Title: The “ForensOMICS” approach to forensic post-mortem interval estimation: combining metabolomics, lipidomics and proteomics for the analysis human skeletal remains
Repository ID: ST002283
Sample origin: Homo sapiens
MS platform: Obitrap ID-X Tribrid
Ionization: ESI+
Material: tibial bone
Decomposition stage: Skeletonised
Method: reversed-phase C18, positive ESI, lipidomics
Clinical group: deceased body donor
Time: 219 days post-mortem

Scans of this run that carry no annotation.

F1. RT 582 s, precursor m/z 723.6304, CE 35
major: 427.3258 439.3262 445.3347 457.3367 695.6381 705.6270 723.6370. minor: 86.8998 95.0863 119.1491 129.1628 147.9822 248.2222 266.3127 267.2054 315.2340 397.3158 415.6899 486.9417 526.1973 706.5076.

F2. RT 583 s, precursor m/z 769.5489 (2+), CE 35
major: 133.0861 173.4588 177.1125 221.1388. minor: 199.1256 219.1229 257.1270 265.1654 309.1922 324.5751 341.3434 353.2211 385.3697 458.0444 677.5317 761.0411 769.5430 800.2359 828.5241 1076.1566 1213.8824 1257.9025.

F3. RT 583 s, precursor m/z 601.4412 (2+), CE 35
major: 133.0860 173.4588 177.1125 234.2220 584.5769. minor: 111.1168 134.0896 178.1159 200.8039 221.1391 262.2537 277.3885 313.3113 381.6400 385.7018 417.2627 472.7883 585.4500 685.7651 694.8884 874.8049 1023.1157.

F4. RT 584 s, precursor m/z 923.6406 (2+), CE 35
major: 173.4617. minor: 149.5128 156.3033 161.7366 184.5407 221.1390 235.0972 261.3658 273.6584 375.4851 1421.4614 1489.9022.

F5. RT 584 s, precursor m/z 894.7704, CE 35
major: 115.1436 128.8802 165.0911 202.8152 224.8952 293.3277 308.9470 429.3784 501.0847 540.2471 808.4400 835.9757.

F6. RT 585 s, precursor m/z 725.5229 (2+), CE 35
major: 133.0860 173.4623 177.1125 235.0970 369.3541 708.6545 709.6140. minor: 161.1332 197.0817 221.1386 349.2465 385.3685 402.3389 413.3016 456.2563 681.6227 690.6447 691.6041 727.0294 727.6221 891.2267 1341.8761.

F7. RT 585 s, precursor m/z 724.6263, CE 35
major: 133.0870 215.1596 240.8755 363.8511 369.3559 425.2641 462.3421. minor: 87.0445 346.9534.

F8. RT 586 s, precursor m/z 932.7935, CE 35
major: 95.0859 100.0739 108.1362 115.8535 118.9868 120.1400 134.1432 165.0914 176.1278 180.1566 221.7795 262.2487 429.3768 509.6848 603.5330 615.4975 619.5294 633.5108 782.6581 901.9503.

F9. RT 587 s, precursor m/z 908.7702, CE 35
major: 194.1391 908.7687. minor: 98.9843 100.0759 100.9727 100.9771 133.0864 176.1285 238.0844 256.0950 274.1057 617.5175.

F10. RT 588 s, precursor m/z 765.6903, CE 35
major: 319.3112 337.3220 765.6895. minor: 84.0642 88.0421 91.8587 94.9778 107.8580 123.9858 143.9627 165.0913 167.9091 234.2674 278.2851 319.2747 672.8622.

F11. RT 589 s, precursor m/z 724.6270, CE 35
major: 89.0603 109.1021 130.8327 131.8663 133.0871 165.1660 200.1332 296.2613 311.1343 369.3558 608.5069 706.6299.

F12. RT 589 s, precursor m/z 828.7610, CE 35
major: 184.0735. minor: 93.0701 95.0855 107.0854 109.1010 121.1016 125.0000 141.9585 165.0917 169.0076 174.8644 221.0988 284.1428 374.4389 513.0883 535.8283.

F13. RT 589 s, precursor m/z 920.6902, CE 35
major: 133.0860 198.0510 204.1440 252.0537 259.3012 276.0019 350.8910 421.4758 423.4205 828.4227 834.2155 917.1645.

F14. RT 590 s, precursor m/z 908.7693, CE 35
major: 194.1391 908.7687. minor: 98.9842 100.0759 100.9729 100.9770 119.0644 176.1285 177.1130 227.2471 238.0839 238.1218 256.0951 274.1057 310.1605 431.3155 433.3040 690.5629.

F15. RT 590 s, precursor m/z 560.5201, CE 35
major: 560.5197. minor: 173.4590 449.4026 542.4396.

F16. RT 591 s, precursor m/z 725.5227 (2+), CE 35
major: 197.0813 279.1596 709.6143 727.5656 727.6326. minor: 147.3620 149.1325 161.1328 165.0912 173.4617 237.1129 261.1492 319.2641 369.3529 370.3567 413.3032 425.3070 429.3738 431.3172 447.3846 681.6186 691.6041.

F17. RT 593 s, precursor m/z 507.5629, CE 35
major: 507.5622. minor: 173.4561 173.4655.

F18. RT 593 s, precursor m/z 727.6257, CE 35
major: 197.0827 279.1619 691.6096 709.6209 727.6334. minor: 83.0862 95.0863 107.0865 109.1020 121.1022 133.1024 165.0925 261.1511 319.2660 397.3140 413.3087 425.3107 431.3204 443.3206 663.6133 673.5980 681.6241.

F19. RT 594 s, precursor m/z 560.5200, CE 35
major: 560.5197. minor: 133.0885 296.2376 449.4035.

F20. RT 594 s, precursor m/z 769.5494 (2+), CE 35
major: 441.2833 677.5330. minor: 133.0860 173.4593 177.1124 221.1387 353.2183 429.2832 442.2863 643.5447 678.5363.

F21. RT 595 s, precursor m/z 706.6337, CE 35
major: 706.6331. minor: 173.4570.

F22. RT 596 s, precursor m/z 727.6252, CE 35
major: 691.6093 709.6203 727.6307. minor: 83.0862 95.0863 97.1019 149.0974 165.0923 197.0827 251.1664 261.1512 261.2232 279.1619 401.3086 413.3081 425.3090 431.3198 443.3195 663.6161 667.6094 673.5984 681.6254.

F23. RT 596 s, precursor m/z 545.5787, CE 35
major: 545.5778. minor: 545.3671 545.4792 545.6765.

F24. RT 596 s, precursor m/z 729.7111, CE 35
major: 264.2711 282.2819 666.6465 684.6569. minor: 83.0861 95.0862 109.1020 121.1021 252.2709 254.2868 265.2551 270.2815 300.2926 318.3029 384.3878 630.6248 648.6359 666.5444 693.6179 711.6272.

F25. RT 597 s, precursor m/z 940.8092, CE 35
major: 99.8556 103.0984 103.9773 109.1013 120.0578 165.8111 179.0487 183.8442 194.0786 255.8519 289.9040 316.9686 328.4081 363.3160 456.3451 657.5475 877.7222.

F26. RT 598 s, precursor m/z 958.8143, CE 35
major: 98.9282 100.9188 103.9470 124.9180 150.8723 165.0907 184.0802 194.1137 207.1870 266.0691 292.2471 428.6840 449.7361 545.7628 714.2452.

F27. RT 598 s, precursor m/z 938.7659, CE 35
major: 95.0856 109.9536 117.9159 121.0357 152.0968 163.9401 171.0248 192.8048 194.0955 299.2837 336.0958 361.7204 394.1488 413.3823 436.1447 449.3972 517.0527 579.7712 614.7653 873.6189 875.7475 918.3195.

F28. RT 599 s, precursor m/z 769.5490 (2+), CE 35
major: 133.0859 173.4573 441.2833 677.5336 678.5372. minor: 173.4672 177.1122 199.1254 221.1386 265.1644 309.1917 341.3427 385.3677 442.2870 467.3731 468.3774 495.4066 496.4094 580.5376 677.4666 761.5398 1256.8964.

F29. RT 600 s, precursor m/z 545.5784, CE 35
major: 545.5780. minor: 173.4608.

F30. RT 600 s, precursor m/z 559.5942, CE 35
major: 559.5937. minor: 75.0149 89.0597 115.9518 132.0366 133.0855 227.2602 271.8515 445.0408.

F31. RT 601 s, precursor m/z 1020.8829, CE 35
major: 129.1071 155.1885 179.1778 324.2972 380.0378 401.0588 430.0304 518.5593 975.9709.

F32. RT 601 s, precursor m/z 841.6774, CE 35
major: 90.0639 95.0859 109.1419 125.8536 148.8205 159.9679 217.9052 308.7864 407.3980 574.3853 665.2694.

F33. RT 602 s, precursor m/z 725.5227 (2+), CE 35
major: 133.0860 173.4627. minor: 129.2420 134.0896 140.8862 143.9099 144.6429 148.4012 173.4530 177.1126 182.5770 225.9240 262.1162 333.6284 425.1888 430.4603 666.3827 731.0619 810.7834 851.6496 993.7591 1169.8533.

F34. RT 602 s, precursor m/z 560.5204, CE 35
major: 560.5201. minor: 173.4590 449.4032.

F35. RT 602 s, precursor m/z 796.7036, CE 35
major: 89.0598 92.0115 94.0434 110.1207 126.0661 165.0913 172.9967 185.9490 262.0617 326.3790 383.3909 502.4634 507.7503 779.7551.

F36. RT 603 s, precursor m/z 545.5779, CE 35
major: 545.5786. minor: 213.0790 219.1023 275.1646.

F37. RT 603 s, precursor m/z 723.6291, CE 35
major: 705.6256 723.6356. minor: 137.8730 141.9239 156.0813 165.0922 175.1130 231.9332 299.2029 307.2280 312.2374 372.8891 411.3286 439.3242 445.3339 457.3356 462.7623 468.9033 677.6289.

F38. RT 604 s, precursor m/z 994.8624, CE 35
major: 119.0385 133.0865 143.1150 277.8519 977.7248 979.6002.

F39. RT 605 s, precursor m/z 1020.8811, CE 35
major: 126.9506 178.1524 185.0104 283.2882 374.3504 429.2749 572.3450 760.1851 803.8409 861.1480.

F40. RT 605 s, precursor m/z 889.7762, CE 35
major: 95.0488 95.0855 109.1005 110.1265 129.9519 144.8794 165.0911 195.9515 226.7369 245.2987 257.0458 281.9605 292.7268 429.3729 453.9736 816.3347 854.7264.

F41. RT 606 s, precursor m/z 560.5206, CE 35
major: 560.5200. minor: 173.4628 449.4034.

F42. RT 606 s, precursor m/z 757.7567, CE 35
major: 757.7562. minor: 299.0602 329.2595 441.2833 455.3000 665.5342 694.6181 739.7457.

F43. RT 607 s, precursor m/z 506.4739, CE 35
major: 506.4734. minor: 89.0597 133.0860 177.1124.

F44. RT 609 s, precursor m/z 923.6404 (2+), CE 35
major: 173.4580 197.0810. minor: 173.3829 173.4676 177.1124 184.0983 222.4773 254.4041 283.3682 286.9122 300.2835 301.2317 331.7987 360.6988 363.6394 498.7640 871.7288 978.2284 1592.3477.

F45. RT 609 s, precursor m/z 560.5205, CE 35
major: 560.5204. minor: 82.0679 116.1282 118.9722 126.8652 133.0866 191.1407 373.2068 431.2577 432.9552 437.0950 449.4035 450.4120 542.4406.

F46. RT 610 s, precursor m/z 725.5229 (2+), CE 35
major: 133.0860 147.3532 147.3638 173.4607 177.1123 369.3528 727.6371. minor: 134.0896 136.7278 147.3337 147.3436 147.3727 148.3483 199.1260 258.5648 310.7212 458.5509 458.9793 708.6265 727.0310 820.0531 1247.7827.

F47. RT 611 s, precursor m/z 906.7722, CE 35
major: 107.1017 134.9095 145.1277 153.8733 225.0429 239.0948 289.1493 299.0638 317.7982 355.0711 400.1595 405.3599 472.1332 564.0693 841.7724.

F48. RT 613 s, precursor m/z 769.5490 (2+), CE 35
major: 133.0860 173.4624 177.1123 221.1389 677.5336. minor: 134.0894 173.4531 175.0970 199.1262 229.6520 265.1656 283.1743 341.3426 353.2171 371.2313 385.3683 478.5125 640.2457 751.7007 769.5498 1169.8567 1477.0641.

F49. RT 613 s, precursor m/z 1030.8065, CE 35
major: 577.5201. minor: 265.2526 339.2904.

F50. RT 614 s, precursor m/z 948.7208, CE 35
major: 106.0711 119.0531 133.0863 173.0023 203.7847 932.6973.

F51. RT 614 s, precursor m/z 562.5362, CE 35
major: 562.5355. minor: 89.0597 544.5661.

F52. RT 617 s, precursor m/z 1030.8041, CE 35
major: 577.5201. minor: 117.8978 146.0632 157.8513 161.0440 197.8476 265.2539 278.9785 339.2912 483.3160 648.7175 854.3668 930.4971.

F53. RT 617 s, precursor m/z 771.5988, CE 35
major: 469.3148 679.5497 771.5971. minor: 89.0596 133.0860 177.1116 194.2311 198.0097 278.2736 301.2224 311.9041 335.0551 441.2859 457.3162 469.3524 715.7833.

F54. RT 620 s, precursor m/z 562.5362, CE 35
major: 562.5356. minor: 173.4577.

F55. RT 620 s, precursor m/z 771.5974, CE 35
major: 469.3148 679.5497 771.5982. minor: 89.0597 95.0854 144.9526 156.9991 181.9709 207.7723 229.1213 259.7884 469.3527 471.3142 501.0743.

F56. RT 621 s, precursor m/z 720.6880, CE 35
major: 121.0648 174.1198 290.2850 290.9391 291.2699 308.2977 454.4304 492.2937 525.2294 702.6826. minor: 101.0376 375.6993 493.4725.

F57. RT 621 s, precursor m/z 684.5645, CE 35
major: 89.0598 113.1458 128.8387 133.0863 142.8811 165.0913 668.5478.

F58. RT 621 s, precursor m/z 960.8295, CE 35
major: 104.0007 115.9979 120.8536 131.0002 140.1626 144.9160 155.8259 158.9935 165.0918 173.9962 176.8740 179.1469 181.8207 210.0648 246.2214 386.7833 538.9727 550.5845 942.7818 960.8290.

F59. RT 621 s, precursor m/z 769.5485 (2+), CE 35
major: 133.0860 173.4571 177.1124 221.1391. minor: 155.0994 173.4669 175.0970 199.1254 243.1520 251.6651 265.1649 341.3420 353.2181 355.7943 385.3703 761.0344 761.5351 769.5505 960.5954 1004.6260 1048.6486 1345.9692.

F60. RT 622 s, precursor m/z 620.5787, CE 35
major: 620.5786. minor: 89.0596 112.0686 133.0861 134.8969 168.9396 227.2010 233.1905 277.2164 372.4135 401.2233 544.5669 602.5207 603.4135.
